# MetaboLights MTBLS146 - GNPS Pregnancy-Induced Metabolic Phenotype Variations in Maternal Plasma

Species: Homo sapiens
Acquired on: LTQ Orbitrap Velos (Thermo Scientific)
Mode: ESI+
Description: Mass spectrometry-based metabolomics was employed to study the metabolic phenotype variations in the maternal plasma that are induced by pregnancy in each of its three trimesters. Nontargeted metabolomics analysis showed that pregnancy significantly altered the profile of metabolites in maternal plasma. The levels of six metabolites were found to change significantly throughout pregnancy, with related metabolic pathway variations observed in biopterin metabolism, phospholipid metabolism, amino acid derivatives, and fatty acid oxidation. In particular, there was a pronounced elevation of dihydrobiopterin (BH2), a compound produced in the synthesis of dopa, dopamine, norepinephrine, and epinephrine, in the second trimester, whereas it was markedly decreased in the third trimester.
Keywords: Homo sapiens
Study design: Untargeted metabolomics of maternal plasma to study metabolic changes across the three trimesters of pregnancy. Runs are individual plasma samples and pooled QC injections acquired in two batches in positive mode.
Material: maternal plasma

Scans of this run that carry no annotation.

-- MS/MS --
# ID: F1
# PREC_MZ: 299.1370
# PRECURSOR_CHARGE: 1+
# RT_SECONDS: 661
Ion m/z;INTENSITY
212.1480;8
225.1503;7
226.2051;14
238.2191;8
239.1781;17
240.1831;20
254.2187;16
255.2313;17
257.2005;17
271.2467;100
272.2287;15
281.2360;14
282.2104;17
284.1835;25

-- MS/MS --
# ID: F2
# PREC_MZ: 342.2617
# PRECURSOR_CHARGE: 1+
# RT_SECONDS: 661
Ion m/z;INTENSITY
163.1873;25
181.1793;32
283.2949;100
324.3647;5

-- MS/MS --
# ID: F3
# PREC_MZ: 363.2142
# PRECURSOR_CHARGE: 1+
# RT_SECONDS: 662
Ion m/z;INTENSITY
121.1090;10
241.1953;8
249.1794;8
251.2198;8
267.2664;31
269.2662;14
279.2656;8
281.2529;16
291.2552;15
297.2706;23
309.2794;61
315.2788;9
327.2646;100
345.3074;58

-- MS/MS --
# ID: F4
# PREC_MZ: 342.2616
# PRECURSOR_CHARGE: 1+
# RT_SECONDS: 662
Ion m/z;INTENSITY
163.1273;23
181.1742;30
283.2734;100

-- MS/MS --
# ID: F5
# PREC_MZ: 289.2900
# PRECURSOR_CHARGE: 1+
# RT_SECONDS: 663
Ion m/z;INTENSITY
106.1115;100
107.1085;9

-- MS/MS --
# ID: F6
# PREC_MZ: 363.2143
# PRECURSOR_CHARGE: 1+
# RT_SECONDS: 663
Ion m/z;INTENSITY
121.1134;12
241.2993;8
249.2235;9
251.2309;8
267.2563;30
269.2766;15
279.2782;9
281.2727;16
291.2874;17
297.2754;23
309.2957;61
315.2586;9
327.2953;100
345.3253;61

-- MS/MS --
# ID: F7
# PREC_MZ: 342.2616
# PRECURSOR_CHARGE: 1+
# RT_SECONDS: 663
Ion m/z;INTENSITY
163.1761;21
181.1709;27
283.2915;100

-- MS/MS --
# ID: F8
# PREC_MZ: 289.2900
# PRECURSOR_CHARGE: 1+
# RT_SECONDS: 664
Ion m/z;INTENSITY
88.0992;27
106.1026;100
107.1118;13
270.3279;16

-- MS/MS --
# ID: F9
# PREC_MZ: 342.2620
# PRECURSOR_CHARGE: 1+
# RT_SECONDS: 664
Ion m/z;INTENSITY
163.1550;24
181.1703;28
283.2534;100

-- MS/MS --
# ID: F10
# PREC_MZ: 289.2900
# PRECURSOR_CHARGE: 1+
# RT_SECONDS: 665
Ion m/z;INTENSITY
88.0918;28
106.1376;100
107.0992;14
270.3151;35

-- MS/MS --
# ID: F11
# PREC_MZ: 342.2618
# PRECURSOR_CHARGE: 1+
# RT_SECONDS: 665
Ion m/z;INTENSITY
163.1674;20
181.1501;29
283.2615;100

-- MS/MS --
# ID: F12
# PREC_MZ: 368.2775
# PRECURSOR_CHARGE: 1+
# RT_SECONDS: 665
Ion m/z;INTENSITY
109.1232;6
119.1067;7
123.1349;12
133.0922;17
144.1567;4
147.1093;12
157.0670;11
161.1034;5
163.1317;7
165.2125;6
189.1457;100
207.1557;38
309.2913;19

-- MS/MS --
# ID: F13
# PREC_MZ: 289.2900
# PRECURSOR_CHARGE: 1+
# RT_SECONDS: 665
Ion m/z;INTENSITY
89.1196;33
104.1427;5
107.1159;100

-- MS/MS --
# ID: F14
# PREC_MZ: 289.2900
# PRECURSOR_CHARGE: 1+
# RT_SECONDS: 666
Ion m/z;INTENSITY
88.1171;36
106.1231;100
107.1107;7

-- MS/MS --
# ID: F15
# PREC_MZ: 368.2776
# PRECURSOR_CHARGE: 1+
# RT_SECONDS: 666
Ion m/z;INTENSITY
119.1218;7
133.1490;15
144.1590;5
147.1938;10
151.1510;4
157.0833;11
161.1807;5
163.1739;7
189.2165;100
207.2224;43
309.3536;18

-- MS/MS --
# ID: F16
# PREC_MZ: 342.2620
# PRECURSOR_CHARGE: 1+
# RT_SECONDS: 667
Ion m/z;INTENSITY
163.0974;22
181.1339;30
283.2399;100

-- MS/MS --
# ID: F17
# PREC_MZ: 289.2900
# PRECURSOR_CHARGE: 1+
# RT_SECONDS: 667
Ion m/z;INTENSITY
106.1243;100
107.1180;9
271.3317;46

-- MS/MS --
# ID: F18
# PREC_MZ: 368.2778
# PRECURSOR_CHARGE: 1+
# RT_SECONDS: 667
Ion m/z;INTENSITY
109.0975;6
119.1152;7
123.1385;11
133.1434;16
147.1598;11
157.0823;12
161.1396;8
163.1599;8
165.1565;6
189.1724;100
207.1714;38
309.3245;15

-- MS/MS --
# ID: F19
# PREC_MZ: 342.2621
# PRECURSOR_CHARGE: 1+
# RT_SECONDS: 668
Ion m/z;INTENSITY
163.1387;21
181.1550;30
283.2460;100

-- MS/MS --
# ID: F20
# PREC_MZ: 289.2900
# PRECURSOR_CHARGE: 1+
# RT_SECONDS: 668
Ion m/z;INTENSITY
89.1212;24
107.1219;69
244.3086;100
245.2813;21

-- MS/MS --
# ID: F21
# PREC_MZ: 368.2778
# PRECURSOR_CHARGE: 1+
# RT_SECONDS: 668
Ion m/z;INTENSITY
109.1324;6
119.0961;8
121.0966;4
123.1464;11
133.1314;15
137.1136;5
147.1358;13
157.0436;11
161.1436;7
163.1334;8
165.1746;8
189.1524;100
207.1545;43
309.3065;21

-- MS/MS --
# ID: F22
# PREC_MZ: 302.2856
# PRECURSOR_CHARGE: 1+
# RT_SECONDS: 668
Ion m/z;INTENSITY
104.1084;13
131.1289;8
132.1159;39
155.1708;4
173.1468;11
183.1704;18
201.1533;87
202.1337;35
207.1602;6
220.2027;4
228.2504;8
246.2732;15
284.1418;7
285.2474;100

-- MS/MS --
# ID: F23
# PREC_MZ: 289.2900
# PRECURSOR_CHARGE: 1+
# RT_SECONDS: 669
Ion m/z;INTENSITY
88.1393;20
102.1459;10
106.1382;52
244.3564;7
270.4046;100
271.3645;18

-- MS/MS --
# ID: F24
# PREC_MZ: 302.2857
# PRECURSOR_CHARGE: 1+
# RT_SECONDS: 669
Ion m/z;INTENSITY
104.1294;18
132.1612;56
141.1346;4
150.1595;5
173.2246;12
176.1718;5
183.2092;23
201.2179;100
202.1998;42
207.2004;5
220.2515;4
240.2884;5
284.1638;5
285.3133;85

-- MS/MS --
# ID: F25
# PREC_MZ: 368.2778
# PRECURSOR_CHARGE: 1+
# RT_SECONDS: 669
Ion m/z;INTENSITY
109.1221;6
119.0736;6
123.1437;10
133.0996;16
144.1345;4
147.1191;11
157.0448;11
161.1441;6
163.1783;7
165.1824;7
189.1846;100
207.1857;39
253.2534;4
309.2858;17

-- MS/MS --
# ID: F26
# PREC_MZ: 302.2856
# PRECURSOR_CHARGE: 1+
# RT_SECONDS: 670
Ion m/z;INTENSITY
103.1117;10
104.1173;24
131.1264;17
132.1292;75
150.1181;6
155.1122;6
158.1468;10
176.1561;7
183.1752;23
201.1497;100
202.1417;42
228.2501;8
246.2541;16
285.2832;75

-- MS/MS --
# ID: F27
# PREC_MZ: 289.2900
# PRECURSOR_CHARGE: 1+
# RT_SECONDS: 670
Ion m/z;INTENSITY
89.1171;40
107.1449;100
272.2028;6

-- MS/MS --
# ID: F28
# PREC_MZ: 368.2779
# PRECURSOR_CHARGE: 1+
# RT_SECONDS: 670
Ion m/z;INTENSITY
109.1498;7
119.1221;7
123.1545;10
133.1367;17
144.1504;5
147.1395;12
157.0961;12
161.1448;7
163.1690;8
165.1554;7
189.1626;100
207.1786;40
253.2160;4
309.3123;21

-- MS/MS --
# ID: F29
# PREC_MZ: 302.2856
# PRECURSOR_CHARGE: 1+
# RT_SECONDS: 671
Ion m/z;INTENSITY
103.0861;12
104.0925;31
131.1040;21
132.0690;87
150.1184;7
158.1569;11
173.1350;14
176.1445;8
183.1332;23
201.1432;100
202.1443;45
228.2581;10
246.2617;18
285.2413;67

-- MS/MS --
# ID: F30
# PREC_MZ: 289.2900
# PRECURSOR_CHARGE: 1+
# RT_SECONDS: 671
Ion m/z;INTENSITY
88.1355;20
102.1461;10
106.1416;49
244.3359;7
270.3868;100
271.3535;16

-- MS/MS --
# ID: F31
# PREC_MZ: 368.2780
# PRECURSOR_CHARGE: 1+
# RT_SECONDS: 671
Ion m/z;INTENSITY
119.1171;7
123.1196;11
133.1218;15
144.1256;5
147.1121;9
157.0728;12
163.1634;7
165.1698;7
189.1708;100
207.1929;43
309.3588;19

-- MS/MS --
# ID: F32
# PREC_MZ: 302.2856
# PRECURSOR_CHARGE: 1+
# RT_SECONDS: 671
Ion m/z;INTENSITY
103.1018;10
104.1157;29
131.1226;21
132.0994;87
150.0864;7
158.1460;12
173.1436;15
176.1728;10
183.1530;22
201.1552;100
202.1436;43
228.2351;12
246.2661;17
285.2511;55

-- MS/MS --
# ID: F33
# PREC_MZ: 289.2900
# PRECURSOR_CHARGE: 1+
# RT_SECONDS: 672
Ion m/z;INTENSITY
146.1565;9
163.0846;13
183.0973;18
184.2037;18
189.1930;14
206.2625;9
217.1020;17
229.0664;20
233.2859;19
247.2060;10
272.1686;100
280.0781;9

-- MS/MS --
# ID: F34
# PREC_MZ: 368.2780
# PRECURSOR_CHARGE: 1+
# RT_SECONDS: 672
Ion m/z;INTENSITY
119.1491;7
123.1205;12
133.1058;14
144.1293;4
147.1435;11
151.1110;4
157.0561;9
161.1513;6
163.1908;8
165.1586;7
189.1760;100
207.1663;38
309.3225;19

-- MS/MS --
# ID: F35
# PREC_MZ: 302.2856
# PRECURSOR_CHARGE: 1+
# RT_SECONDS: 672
Ion m/z;INTENSITY
103.1416;11
104.0951;27
131.1446;21
132.1241;84
150.1533;6
158.1503;11
173.1404;12
176.1688;9
183.1534;21
201.2000;100
202.1360;43
228.2643;11
246.2851;16
285.2605;51

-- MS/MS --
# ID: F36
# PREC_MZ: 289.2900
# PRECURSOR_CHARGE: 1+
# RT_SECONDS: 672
Ion m/z;INTENSITY
167.2150;27
188.2161;63
189.1774;72
203.2358;15
205.0607;12
214.2308;15
232.2464;20
233.2368;14
250.8083;14
253.3047;30
257.2283;100
259.1482;22
261.2780;57
272.2069;99

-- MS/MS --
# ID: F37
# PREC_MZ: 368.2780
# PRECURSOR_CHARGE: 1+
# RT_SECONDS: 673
Ion m/z;INTENSITY
109.1092;6
123.1435;11
133.1052;17
144.1161;4
147.1370;12
157.0347;11
161.1057;6
163.1435;7
165.1645;6
189.1370;100
207.1663;42
309.2897;18

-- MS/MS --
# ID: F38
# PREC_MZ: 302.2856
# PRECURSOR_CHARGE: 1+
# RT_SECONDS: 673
Ion m/z;INTENSITY
103.1289;10
104.1009;28
131.1354;18
132.1042;79
155.1230;5
158.1439;12
173.2039;15
183.1425;23
201.1508;100
202.1765;43
228.2773;8
246.2591;17
285.2563;47

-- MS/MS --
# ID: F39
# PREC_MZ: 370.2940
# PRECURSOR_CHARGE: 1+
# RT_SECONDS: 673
Ion m/z;INTENSITY
144.1720;4
157.1069;7
189.1800;4
190.2017;8
191.1968;36
209.2500;41
227.2036;6
241.2724;6
255.2673;7
269.2850;4
311.3426;100

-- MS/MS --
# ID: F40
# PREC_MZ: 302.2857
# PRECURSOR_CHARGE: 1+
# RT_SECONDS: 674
Ion m/z;INTENSITY
103.0944;11
104.0794;30
131.1439;22
132.1053;92
150.0853;8
158.1559;13
173.1457;14
176.1649;11
183.1630;24
201.1747;100
202.1745;46
228.2295;10
246.3068;17
285.2686;45

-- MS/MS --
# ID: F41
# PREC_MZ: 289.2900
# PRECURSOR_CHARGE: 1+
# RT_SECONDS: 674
Ion m/z;INTENSITY
107.1298;100
189.1771;7
200.2200;6
201.1758;11
202.2570;13
227.1876;8
229.2561;12
242.2681;7
243.2765;4
257.2371;18
286.2892;5

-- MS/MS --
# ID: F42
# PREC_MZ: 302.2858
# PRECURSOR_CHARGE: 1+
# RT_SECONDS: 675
Ion m/z;INTENSITY
103.1239;13
104.1156;30
131.1265;20
132.1140;84
150.0935;6
155.1544;5
158.1653;12
173.1727;12
176.1720;10
183.1645;23
201.1465;100
202.1590;45
228.2608;9
285.2519;36

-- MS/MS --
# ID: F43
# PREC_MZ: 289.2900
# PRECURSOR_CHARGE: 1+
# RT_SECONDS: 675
Ion m/z;INTENSITY
118.1174;100
137.1343;14
173.1331;14
187.1679;23
201.2438;45
225.1707;16
229.1630;37
233.2733;23
251.0574;12
253.2538;23
257.1552;65
259.2035;12
280.6944;12
286.7408;50

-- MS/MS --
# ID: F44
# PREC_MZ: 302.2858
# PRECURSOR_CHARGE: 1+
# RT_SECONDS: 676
Ion m/z;INTENSITY
103.1266;10
104.1187;28
131.1224;20
132.1398;81
150.1247;6
158.1964;11
173.1508;12
176.1608;9
183.1462;22
201.1829;100
202.1817;42
228.2807;9
246.2755;16
285.2693;33

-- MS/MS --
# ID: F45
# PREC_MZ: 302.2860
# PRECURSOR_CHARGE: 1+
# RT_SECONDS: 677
Ion m/z;INTENSITY
103.1186;11
104.0944;29
131.1226;21
132.1116;87
150.0837;6
158.1286;14
173.1725;14
176.1404;9
183.1758;24
201.1533;100
202.1410;43
228.2236;8
246.2472;18
285.2626;33

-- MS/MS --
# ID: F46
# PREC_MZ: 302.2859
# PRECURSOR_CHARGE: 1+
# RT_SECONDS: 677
Ion m/z;INTENSITY
104.1186;28
131.1214;19
132.1057;87
150.1123;7
155.1631;6
158.1742;13
173.1425;15
176.1586;11
183.1390;25
201.1515;100
202.1606;41
228.2515;10
246.3056;16
285.2644;27

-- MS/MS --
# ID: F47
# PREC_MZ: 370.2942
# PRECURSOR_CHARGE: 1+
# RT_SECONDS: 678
Ion m/z;INTENSITY
121.1441;6
135.1497;8
149.1561;4
157.0823;6
191.1601;35
209.2093;38
227.1960;6
241.1950;6
255.2227;6
310.6897;6
311.3271;100

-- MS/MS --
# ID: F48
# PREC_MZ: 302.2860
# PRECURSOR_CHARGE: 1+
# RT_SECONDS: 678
Ion m/z;INTENSITY
103.0967;11
104.0866;29
131.0990;21
132.1112;93
150.1132;7
158.1129;14
173.0976;14
176.1268;11
183.1245;20
201.1432;100
202.1284;43
228.2454;10
246.2789;17
285.2172;19

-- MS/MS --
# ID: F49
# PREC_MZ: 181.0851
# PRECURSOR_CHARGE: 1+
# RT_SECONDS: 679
Ion m/z;INTENSITY
79.0250;5
93.1092;7
107.1243;8
109.0830;4
121.0852;10
135.0668;20
137.1224;5
139.0417;39
149.0070;20
153.0414;84
163.0728;100

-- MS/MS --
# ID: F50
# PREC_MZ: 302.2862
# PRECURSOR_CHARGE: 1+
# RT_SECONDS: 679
Ion m/z;INTENSITY
103.1250;13
104.1146;34
131.1509;25
132.1160;100
150.1156;8
158.1732;16
173.1485;12
176.1927;10
183.1871;21
201.1583;97
202.1690;44
228.2529;8
246.3006;17
285.2936;16

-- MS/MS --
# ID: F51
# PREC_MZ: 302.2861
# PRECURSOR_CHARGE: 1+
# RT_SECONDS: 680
Ion m/z;INTENSITY
103.0783;15
104.1247;32
131.1142;26
132.1338;100
150.1416;8
158.1713;16
173.1559;10
176.1979;11
183.1442;20
201.1548;88
202.1473;40
228.2458;9
246.2674;15
285.2642;7

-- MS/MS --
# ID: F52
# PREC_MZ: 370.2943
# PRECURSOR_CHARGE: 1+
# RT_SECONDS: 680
Ion m/z;INTENSITY
135.1526;8
149.1628;4
157.0745;7
191.1806;36
209.1765;40
223.0523;4
227.1916;7
241.1722;7
255.2311;7
311.3129;100
343.1921;4

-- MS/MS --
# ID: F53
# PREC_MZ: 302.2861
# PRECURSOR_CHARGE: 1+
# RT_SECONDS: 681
Ion m/z;INTENSITY
103.0856;14
104.1196;35
131.1133;27
132.1037;100
150.1271;8
158.1557;15
173.1428;9
176.1734;11
183.1349;18
201.1507;78
202.1697;36
228.2545;7
246.2898;12
285.2310;5

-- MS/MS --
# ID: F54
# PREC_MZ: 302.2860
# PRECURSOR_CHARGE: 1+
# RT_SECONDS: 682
Ion m/z;INTENSITY
103.0941;13
104.0976;31
131.1060;24
132.1026;100
150.1343;8
158.1511;16
173.0973;8
176.1402;12
183.1616;15
201.1595;67
202.1573;30
228.2649;8
246.2644;13
284.3351;5

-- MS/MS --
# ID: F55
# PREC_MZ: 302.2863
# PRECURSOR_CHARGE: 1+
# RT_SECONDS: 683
Ion m/z;INTENSITY
103.0677;13
104.0665;32
131.1191;25
132.1140;100
150.1572;8
158.1307;17
173.1410;9
176.1711;13
183.1523;16
201.1501;74
202.1331;34
228.2531;7
246.2776;11
284.2683;10

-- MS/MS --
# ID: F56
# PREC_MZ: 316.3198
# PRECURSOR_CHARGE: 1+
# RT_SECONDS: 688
Ion m/z;INTENSITY
102.1186;33
106.1331;100
146.0805;16
215.2376;10
216.2059;11
228.2402;8
257.2969;5
271.1594;14
273.2704;9
280.3132;4
284.2181;12
285.1856;6

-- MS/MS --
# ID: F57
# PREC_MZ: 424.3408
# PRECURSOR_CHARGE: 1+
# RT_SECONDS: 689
Ion m/z;INTENSITY
133.1216;21
147.1445;28
149.1756;18
161.1536;28
165.1483;25
175.1689;38
179.1640;25
189.1908;34
245.2955;100
255.2038;20
263.3235;79
269.2608;22
281.2856;18
365.3687;82

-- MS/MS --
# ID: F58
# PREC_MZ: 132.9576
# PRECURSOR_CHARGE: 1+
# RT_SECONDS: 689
Ion m/z;INTENSITY
89.0003;100
101.0639;88
105.1062;32

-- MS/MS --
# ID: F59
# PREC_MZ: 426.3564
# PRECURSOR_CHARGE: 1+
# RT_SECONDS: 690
Ion m/z;INTENSITY
149.1842;9
157.0969;13
163.2130;10
167.1790;8
195.2067;9
227.2434;11
241.2203;17
255.2741;25
269.2813;31
283.3236;40
297.3603;35
311.3873;28
325.3935;10
367.4166;100

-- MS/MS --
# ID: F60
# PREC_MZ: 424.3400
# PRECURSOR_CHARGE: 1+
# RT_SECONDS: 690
Ion m/z;INTENSITY
147.1377;24
149.1585;22
161.1432;33
163.1482;19
165.1211;23
175.1591;36
179.1407;26
189.1503;31
245.2711;100
255.2344;21
263.2906;84
269.2511;21
283.2456;20
365.3684;92

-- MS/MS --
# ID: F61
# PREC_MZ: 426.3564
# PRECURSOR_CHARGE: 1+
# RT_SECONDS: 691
Ion m/z;INTENSITY
149.1640;9
157.0836;14
163.1698;11
167.1664;9
227.1781;11
241.2327;15
247.3113;38
255.2420;28
265.3336;56
269.2964;29
283.2961;36
297.3112;32
311.3371;28
367.3962;100

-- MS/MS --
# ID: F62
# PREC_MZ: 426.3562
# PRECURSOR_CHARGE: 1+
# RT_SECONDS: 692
Ion m/z;INTENSITY
149.1451;10
157.0692;15
181.1628;10
227.1529;11
241.1999;17
247.2880;34
255.2285;24
265.3179;51
269.2472;32
283.2853;39
297.2910;30
311.3200;27
325.3513;11
367.3814;100

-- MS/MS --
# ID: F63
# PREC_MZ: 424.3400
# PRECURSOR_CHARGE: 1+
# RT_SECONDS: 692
Ion m/z;INTENSITY
147.1504;22
157.0637;18
161.1656;23
163.1528;18
165.1707;24
175.1952;39
179.1801;25
189.1928;32
245.2968;100
263.3186;81
269.2416;23
283.2772;20
295.2818;17
365.3913;93

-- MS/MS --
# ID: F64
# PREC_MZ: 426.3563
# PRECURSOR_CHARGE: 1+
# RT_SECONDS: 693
Ion m/z;INTENSITY
149.1537;8
157.0455;13
167.1584;9
227.2245;9
241.1855;15
247.2773;35
255.1903;28
265.3074;52
269.2320;31
283.2426;37
297.2965;33
311.2671;30
325.2829;10
367.3559;100

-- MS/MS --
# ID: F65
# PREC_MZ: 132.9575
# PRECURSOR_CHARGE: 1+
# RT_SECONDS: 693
Ion m/z;INTENSITY
87.0426;8
88.0637;5
88.9955;100
101.0390;91
105.1090;29

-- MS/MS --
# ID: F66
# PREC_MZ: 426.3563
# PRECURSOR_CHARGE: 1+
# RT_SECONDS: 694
Ion m/z;INTENSITY
149.1493;8
157.0365;12
181.1691;8
195.1525;8
227.1578;9
241.1407;16
247.3064;29
255.2073;24
265.3336;48
269.3280;28
283.2742;31
297.2605;31
311.3360;25
367.3263;100

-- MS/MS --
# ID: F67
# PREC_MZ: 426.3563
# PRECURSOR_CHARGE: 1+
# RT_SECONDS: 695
Ion m/z;INTENSITY
135.1675;7
149.1935;9
157.1113;14
167.2044;9
177.2262;10
195.2316;8
227.1933;10
241.2759;18
255.2684;27
269.2864;32
283.3161;39
297.3265;35
311.3388;27
367.4175;100

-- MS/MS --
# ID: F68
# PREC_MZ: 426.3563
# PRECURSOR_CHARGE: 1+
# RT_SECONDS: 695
Ion m/z;INTENSITY
157.0667;14
163.1354;9
227.1858;11
241.1465;17
247.2818;30
255.1967;24
265.3130;56
269.2186;35
283.2411;37
297.3128;33
311.2757;28
325.3165;10
358.4286;11
367.3677;100

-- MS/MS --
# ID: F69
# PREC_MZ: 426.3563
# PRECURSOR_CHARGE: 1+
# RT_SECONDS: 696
Ion m/z;INTENSITY
149.1632;7
157.0962;11
163.1939;7
167.1535;7
227.1921;11
241.2233;15
255.2521;24
265.3325;49
269.2484;29
283.3192;38
297.3037;33
311.3261;28
325.3580;11
367.3606;100

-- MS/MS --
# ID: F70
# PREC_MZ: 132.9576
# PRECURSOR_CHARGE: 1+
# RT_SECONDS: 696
Ion m/z;INTENSITY
86.9713;10
88.9928;100
91.0542;5
101.0184;83
105.1079;23

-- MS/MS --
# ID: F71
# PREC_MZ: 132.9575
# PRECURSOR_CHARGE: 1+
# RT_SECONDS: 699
Ion m/z;INTENSITY
87.0877;8
88.9840;100
91.0912;6
101.0376;89
105.1061;30

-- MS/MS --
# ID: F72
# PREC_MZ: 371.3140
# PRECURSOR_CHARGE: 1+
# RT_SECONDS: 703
Ion m/z;INTENSITY
111.1074;13
129.1003;48
147.0787;37
241.2349;36
259.2776;100
311.1143;14
339.2195;9

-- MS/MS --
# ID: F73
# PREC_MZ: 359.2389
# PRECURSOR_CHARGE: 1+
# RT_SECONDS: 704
Ion m/z;INTENSITY
167.1804;8
185.1963;32
285.2511;9
299.1090;100
303.2873;17
313.3296;19
315.2892;14
316.3325;6
317.1174;6
323.4030;10
327.3338;54
329.3875;9
331.3190;6
341.3573;65

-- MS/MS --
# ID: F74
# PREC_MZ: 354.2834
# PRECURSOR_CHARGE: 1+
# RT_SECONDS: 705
Ion m/z;INTENSITY
103.1164;100
175.1110;82
336.7065;6
337.3317;18

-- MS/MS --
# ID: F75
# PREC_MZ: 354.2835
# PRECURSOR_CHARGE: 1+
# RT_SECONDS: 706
Ion m/z;INTENSITY
103.0773;100
175.0751;86
337.2840;21

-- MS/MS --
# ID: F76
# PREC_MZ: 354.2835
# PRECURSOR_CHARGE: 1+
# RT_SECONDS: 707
Ion m/z;INTENSITY
103.1293;100
175.1122;86
337.2086;25

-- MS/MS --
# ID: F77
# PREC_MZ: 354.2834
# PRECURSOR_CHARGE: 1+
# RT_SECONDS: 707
Ion m/z;INTENSITY
103.0604;100
175.1113;83
337.1326;25

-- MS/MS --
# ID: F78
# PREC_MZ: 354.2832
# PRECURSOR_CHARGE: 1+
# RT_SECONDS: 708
Ion m/z;INTENSITY
103.0988;100
175.1138;84
337.3559;21

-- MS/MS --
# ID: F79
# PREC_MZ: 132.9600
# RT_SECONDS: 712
Ion m/z;INTENSITY
87.0369;5
88.9512;68
101.0150;100
105.0633;11

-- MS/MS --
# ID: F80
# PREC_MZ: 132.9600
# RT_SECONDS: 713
Ion m/z;INTENSITY
89.0526;67
101.0817;100
105.1319;11

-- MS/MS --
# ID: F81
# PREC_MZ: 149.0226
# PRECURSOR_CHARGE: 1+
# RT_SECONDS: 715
Ion m/z;INTENSITY
107.1463;14
116.9788;100
118.9997;17
121.0964;97
145.0207;4

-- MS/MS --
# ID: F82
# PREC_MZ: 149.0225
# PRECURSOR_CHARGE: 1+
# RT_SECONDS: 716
Ion m/z;INTENSITY
107.1399;21
117.0311;100
119.0863;20
121.0943;100
131.1041;11
134.8976;5

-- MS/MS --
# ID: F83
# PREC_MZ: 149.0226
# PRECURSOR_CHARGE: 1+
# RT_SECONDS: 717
Ion m/z;INTENSITY
93.0969;22
105.0806;5
116.9762;100
119.0950;21
121.1400;81
131.1466;11
132.1685;6
145.0458;4

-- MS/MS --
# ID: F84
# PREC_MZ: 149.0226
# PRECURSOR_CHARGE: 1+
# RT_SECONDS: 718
Ion m/z;INTENSITY
93.1021;10
117.0508;100
119.0619;23
121.0690;81
122.0332;6

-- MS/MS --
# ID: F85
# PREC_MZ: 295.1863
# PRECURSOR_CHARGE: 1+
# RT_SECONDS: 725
Ion m/z;INTENSITY
171.0830;5
183.0484;50
232.9077;100
233.8398;6
235.1936;4
238.2997;6
250.2288;5
251.1908;10
262.2925;5
263.2662;25
264.2522;5
265.0747;13
277.2452;66
280.2936;5

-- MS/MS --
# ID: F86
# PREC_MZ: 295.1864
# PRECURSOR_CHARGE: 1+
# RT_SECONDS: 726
Ion m/z;INTENSITY
183.1519;82
223.0160;6
232.9107;100
237.2685;7
238.2841;12
239.2532;6
251.2120;14
252.1796;6
263.2849;32
265.1545;13
266.2185;7
267.2278;11
277.3112;82
279.2929;6

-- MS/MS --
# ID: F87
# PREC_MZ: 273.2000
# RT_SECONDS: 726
Ion m/z;INTENSITY
111.1011;4
129.1386;5
143.0934;75
161.0510;100
215.2069;5
228.2348;4
241.2046;21
255.2423;5

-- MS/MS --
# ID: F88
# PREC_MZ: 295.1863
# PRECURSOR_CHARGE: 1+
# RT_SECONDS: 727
Ion m/z;INTENSITY
171.2123;9
183.0564;70
232.9149;100
237.1059;5
251.2566;7
252.2226;7
259.2981;5
263.2362;18
264.1740;6
265.1529;8
267.3201;5
277.2986;49
279.2630;5
280.1655;7

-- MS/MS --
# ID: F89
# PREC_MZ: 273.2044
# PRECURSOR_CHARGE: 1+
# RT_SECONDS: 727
Ion m/z;INTENSITY
129.0846;6
143.0763;72
161.0432;100
241.1806;16

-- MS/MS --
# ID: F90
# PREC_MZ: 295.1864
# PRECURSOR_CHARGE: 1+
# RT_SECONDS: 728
Ion m/z;INTENSITY
183.0211;86
232.8695;100
233.9030;10
238.2485;7
245.2091;6
250.2913;7
251.1419;8
252.2233;7
258.8886;10
263.2867;33
265.2203;13
266.2943;9
277.2580;62
279.1914;7

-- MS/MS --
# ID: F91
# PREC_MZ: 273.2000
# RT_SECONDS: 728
Ion m/z;INTENSITY
129.1639;6
143.0937;77
161.0939;100
241.2076;15
